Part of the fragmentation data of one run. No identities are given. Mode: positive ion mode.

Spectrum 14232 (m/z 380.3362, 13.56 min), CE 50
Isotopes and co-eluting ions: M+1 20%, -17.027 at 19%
50.117: 0.87;
73.847: 0.90;
240.369: 0.85;
241.112: 0.91;
276.743: 0.78;
282.554: 1.00

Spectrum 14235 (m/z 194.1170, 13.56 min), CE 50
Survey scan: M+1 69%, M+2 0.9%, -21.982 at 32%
58.065: 0.22;
94.874: 0.06;
107.049: 0.22;
135.044: 1.00;
194.117: 0.50

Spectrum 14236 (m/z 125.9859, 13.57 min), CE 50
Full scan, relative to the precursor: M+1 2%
51.023: 0.43;
84.960: 1.00;
95.003: 0.43;
104.110: 0.45

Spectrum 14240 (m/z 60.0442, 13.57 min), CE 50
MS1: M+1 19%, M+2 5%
42.034: 0.02;
43.018: 0.38;
60.044: 1.00

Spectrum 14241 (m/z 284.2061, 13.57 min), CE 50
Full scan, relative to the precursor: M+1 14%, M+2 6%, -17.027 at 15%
50.204: 0.81;
62.095: 0.86;
77.035: 0.89;
80.128: 0.80;
89.534: 0.77;
91.604: 0.76;
99.120: 0.93;
100.752: 0.91;
144.357: 1.00;
169.658: 0.88

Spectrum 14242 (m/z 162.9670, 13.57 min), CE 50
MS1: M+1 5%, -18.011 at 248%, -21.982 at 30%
52.055: 0.88;
61.985: 1.00;
124.191: 0.80;
159.602: 0.82;
160.573: 0.80

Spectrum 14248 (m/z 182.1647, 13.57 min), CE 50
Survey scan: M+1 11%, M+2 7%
45.094: 1.00

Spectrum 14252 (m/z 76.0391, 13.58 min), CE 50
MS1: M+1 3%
42.956: 0.61;
46.356: 0.55;
49.041: 0.55;
50.106: 0.46;
76.039: 1.00

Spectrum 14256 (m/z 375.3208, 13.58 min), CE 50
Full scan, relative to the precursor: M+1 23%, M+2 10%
73.142: 0.82;
87.024: 0.83;
115.635: 0.79;
120.722: 0.99;
167.120: 0.93;
190.642: 0.78;
222.426: 0.92;
248.677: 1.00;
293.674: 0.84;
302.671: 0.78

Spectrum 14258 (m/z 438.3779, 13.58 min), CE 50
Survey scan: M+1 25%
89.059: 1.00;
97.073: 0.97;
345.249: 0.83;
399.990: 0.97

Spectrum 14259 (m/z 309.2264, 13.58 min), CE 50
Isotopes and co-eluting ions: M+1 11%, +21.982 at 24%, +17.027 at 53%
59.049: 1.00;
73.025: 0.75;
82.976: 0.91;
222.991: 0.69

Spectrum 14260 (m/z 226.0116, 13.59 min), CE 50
58.065: 1.00;
68.548: 0.82;
69.424: 0.79;
75.030: 0.78;
79.418: 0.83;
184.917: 0.76

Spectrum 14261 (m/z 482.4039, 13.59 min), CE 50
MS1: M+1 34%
57.667: 0.67;
89.059: 1.00;
94.666: 0.61;
163.090: 0.66;
249.357: 0.74;
265.753: 0.59

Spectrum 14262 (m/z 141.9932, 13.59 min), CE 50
59.940: 1.00;
74.210: 0.60;
81.715: 0.67;
94.417: 0.79

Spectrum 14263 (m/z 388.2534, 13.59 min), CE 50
53.036: 0.88;
53.453: 1.00;
63.242: 0.98;
172.188: 0.95;
308.786: 0.89

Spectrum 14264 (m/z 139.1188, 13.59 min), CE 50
70.065: 0.47;
92.110: 0.95;
111.092: 0.76;
121.040: 1.00;
131.102: 0.46

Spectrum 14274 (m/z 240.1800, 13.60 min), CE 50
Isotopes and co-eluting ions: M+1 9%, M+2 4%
71.260: 1.00;
86.912: 0.82;
204.677: 0.91

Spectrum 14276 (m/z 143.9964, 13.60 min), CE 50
51.403: 0.51;
65.577: 0.51;
69.660: 0.67;
72.081: 1.00;
74.064: 0.56;
82.880: 0.49;
94.850: 0.54

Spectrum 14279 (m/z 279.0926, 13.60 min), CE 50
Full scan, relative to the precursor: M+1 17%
52.455: 0.73;
98.404: 0.58;
119.296: 0.62;
130.271: 0.57;
142.707: 0.59;
175.570: 0.54;
279.092: 1.00

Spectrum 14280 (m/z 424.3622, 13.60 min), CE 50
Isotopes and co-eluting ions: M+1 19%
50.839: 0.80;
73.843: 0.97;
92.725: 0.77;
95.003: 1.00;
202.109: 0.86;
221.698: 0.79;
266.870: 0.78

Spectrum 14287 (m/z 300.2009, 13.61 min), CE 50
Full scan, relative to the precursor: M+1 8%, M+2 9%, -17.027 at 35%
50.526: 0.91;
53.870: 0.94;
72.650: 0.85;
77.137: 0.96;
130.094: 1.00;
156.911: 0.92

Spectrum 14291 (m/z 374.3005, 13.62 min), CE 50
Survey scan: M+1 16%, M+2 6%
65.480: 0.84;
73.404: 1.00;
78.414: 0.75;
85.252: 0.89;
111.606: 0.72;
123.647: 0.81;
136.938: 0.86

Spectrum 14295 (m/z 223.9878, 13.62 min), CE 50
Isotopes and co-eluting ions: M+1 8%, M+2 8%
59.444: 0.85;
73.619: 1.00;
137.126: 0.92

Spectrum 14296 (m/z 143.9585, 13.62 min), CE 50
41.080: 0.32;
72.081: 1.00;
78.716: 0.36;
87.210: 0.34;
107.754: 0.33

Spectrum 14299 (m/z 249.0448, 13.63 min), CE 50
77.010: 0.41;
77.027: 1.00;
124.018: 0.67;
126.034: 0.34;
155.990: 0.43

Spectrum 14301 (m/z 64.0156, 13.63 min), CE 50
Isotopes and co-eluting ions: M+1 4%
42.910: 1.00;
58.235: 0.92;
61.676: 0.91

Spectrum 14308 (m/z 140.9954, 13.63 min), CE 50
56.844: 0.46;
58.933: 0.58;
67.785: 0.36;
71.349: 0.50;
87.027: 0.60;
117.969: 1.00;
124.411: 0.48

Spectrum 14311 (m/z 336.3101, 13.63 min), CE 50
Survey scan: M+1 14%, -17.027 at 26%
107.551: 1.00;
119.565: 0.87;
216.698: 0.83;
224.706: 0.85;
238.191: 0.89;
246.140: 0.94

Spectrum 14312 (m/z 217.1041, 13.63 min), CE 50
66.334: 0.70;
115.664: 0.65;
217.105: 1.00

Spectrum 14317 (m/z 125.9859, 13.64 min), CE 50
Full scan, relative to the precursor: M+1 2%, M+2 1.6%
41.680: 0.55;
46.328: 0.54;
84.960: 1.00;
89.522: 0.60

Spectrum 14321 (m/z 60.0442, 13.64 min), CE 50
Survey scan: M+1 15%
42.034: 0.02;
43.018: 0.36;
60.044: 1.00

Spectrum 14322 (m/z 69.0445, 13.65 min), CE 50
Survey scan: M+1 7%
41.177: 0.10;
69.045: 1.00

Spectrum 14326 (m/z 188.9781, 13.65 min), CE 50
64.707: 1.00;
78.953: 0.96;
84.208: 0.98;
110.719: 0.93

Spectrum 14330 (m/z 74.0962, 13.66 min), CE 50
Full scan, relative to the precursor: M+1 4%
46.065: 0.11;
74.096: 1.00

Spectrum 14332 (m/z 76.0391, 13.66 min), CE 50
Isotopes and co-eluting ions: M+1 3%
67.508: 0.37;
76.039: 1.00

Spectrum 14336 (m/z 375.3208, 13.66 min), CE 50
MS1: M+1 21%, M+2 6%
51.573: 0.80;
59.530: 0.83;
81.534: 0.78;
208.952: 1.00;
223.788: 0.84;
255.469: 0.79;
362.121: 0.92

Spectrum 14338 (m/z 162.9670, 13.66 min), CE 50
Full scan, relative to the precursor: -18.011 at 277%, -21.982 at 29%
47.488: 1.00;
47.850: 0.87;
47.883: 0.87;
48.275: 0.78;
99.842: 0.81;
109.322: 0.86;
119.158: 0.73;
135.515: 0.83

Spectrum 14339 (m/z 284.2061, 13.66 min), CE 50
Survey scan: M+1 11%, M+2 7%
63.475: 0.82;
67.010: 0.77;
69.406: 0.89;
88.643: 0.84;
184.871: 0.75;
188.130: 0.75;
250.603: 1.00

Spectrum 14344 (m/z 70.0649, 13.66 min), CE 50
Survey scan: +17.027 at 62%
41.003: 0.29;
70.065: 1.00

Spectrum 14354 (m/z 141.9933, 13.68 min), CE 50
47.918: 0.59;
59.940: 0.91;
118.968: 1.00

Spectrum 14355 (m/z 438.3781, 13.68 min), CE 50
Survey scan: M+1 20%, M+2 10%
51.637: 0.82;
70.973: 1.00;
89.060: 0.99;
103.076: 0.93

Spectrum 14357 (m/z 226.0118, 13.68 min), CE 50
57.907: 0.76;
59.068: 0.69;
60.036: 0.64;
83.073: 0.61;
92.968: 0.73;
95.027: 0.75;
115.889: 0.66;
115.940: 0.73;
117.955: 0.67;
121.004: 0.64;
122.833: 0.82;
142.082: 0.71;
142.845: 0.65;
161.805: 0.76;
163.147: 0.62;
169.194: 0.67;
170.158: 1.00;
184.837: 0.65;
194.819: 0.71;
209.936: 0.62;
212.959: 0.66;
214.161: 0.69

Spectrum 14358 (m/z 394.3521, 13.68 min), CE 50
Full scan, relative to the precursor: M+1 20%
57.758: 0.75;
89.268: 0.68;
92.248: 0.66;
283.395: 1.00

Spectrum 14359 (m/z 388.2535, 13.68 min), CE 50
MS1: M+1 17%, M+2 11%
59.531: 0.74;
61.640: 0.76;
66.191: 0.75;
196.228: 0.79;
208.988: 1.00;
275.121: 0.74

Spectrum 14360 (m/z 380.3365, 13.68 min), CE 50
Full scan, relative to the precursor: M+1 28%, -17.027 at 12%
95.366: 0.91;
233.955: 0.95;
301.480: 0.84;
310.284: 1.00

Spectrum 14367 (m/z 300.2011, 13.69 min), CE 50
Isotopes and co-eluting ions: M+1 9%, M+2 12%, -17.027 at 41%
52.233: 0.84;
82.383: 0.98;
89.060: 1.00;
89.695: 0.98;
112.145: 0.87;
117.516: 0.90

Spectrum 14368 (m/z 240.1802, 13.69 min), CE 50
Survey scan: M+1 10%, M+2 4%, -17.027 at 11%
72.888: 1.00;
78.088: 0.91;
127.088: 0.89;
196.176: 0.98

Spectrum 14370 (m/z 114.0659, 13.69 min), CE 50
43.018: 0.22;
44.049: 1.00;
72.081: 0.64;
86.060: 0.19;
114.066: 0.99

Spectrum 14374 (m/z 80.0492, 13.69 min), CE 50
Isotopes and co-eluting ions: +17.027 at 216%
40.727: 0.21;
80.050: 1.00

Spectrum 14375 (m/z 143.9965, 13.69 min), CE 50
59.253: 0.34;
70.891: 0.40;
72.081: 1.00;
78.352: 0.38;
93.654: 0.37;
94.108: 0.38;
128.608: 0.36

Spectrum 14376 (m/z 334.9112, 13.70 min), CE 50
74.405: 1.00;
75.508: 0.92;
77.436: 0.73;
94.973: 0.98;
194.774: 0.89;
297.229: 0.83

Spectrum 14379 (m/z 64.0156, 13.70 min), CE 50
59.618: 1.00

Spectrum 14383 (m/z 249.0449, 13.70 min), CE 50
94.114: 1.00;
124.019: 0.95;
145.189: 0.60;
161.123: 0.69

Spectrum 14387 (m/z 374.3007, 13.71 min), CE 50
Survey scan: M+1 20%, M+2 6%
61.394: 0.76;
64.699: 0.77;
68.546: 0.87;
69.893: 0.76;
77.519: 0.83;
100.476: 0.75;
127.342: 0.83;
132.376: 0.77;
190.756: 0.77;
274.459: 0.82;
311.948: 0.82;
345.609: 0.85;
353.480: 1.00

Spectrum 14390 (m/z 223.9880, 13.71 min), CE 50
52.179: 0.95;
66.752: 0.97;
138.657: 0.95;
157.759: 1.00

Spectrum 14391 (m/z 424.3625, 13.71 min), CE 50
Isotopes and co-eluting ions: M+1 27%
54.240: 0.85;
87.537: 0.90;
96.522: 1.00;
136.771: 0.89;
154.917: 0.98;
186.174: 1.00

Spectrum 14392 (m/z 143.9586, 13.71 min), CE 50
46.167: 0.32;
46.300: 0.34;
52.896: 0.41;
54.558: 0.34;
72.081: 1.00

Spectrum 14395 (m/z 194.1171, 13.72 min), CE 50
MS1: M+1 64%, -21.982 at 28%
58.065: 0.32;
107.049: 0.24;
135.044: 1.00;
194.117: 0.69

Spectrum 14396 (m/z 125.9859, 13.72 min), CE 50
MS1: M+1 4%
45.380: 0.59;
55.265: 0.64;
78.155: 0.81;
84.960: 1.00

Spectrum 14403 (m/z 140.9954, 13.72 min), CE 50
43.522: 0.49;
43.815: 0.41;
46.563: 0.47;
57.387: 0.48;
58.933: 1.00;
90.188: 0.41;
94.735: 0.52;
111.750: 0.45;
117.970: 0.83

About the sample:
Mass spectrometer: Thermo Orbitrap Exploris 240
Run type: blank
Dataset: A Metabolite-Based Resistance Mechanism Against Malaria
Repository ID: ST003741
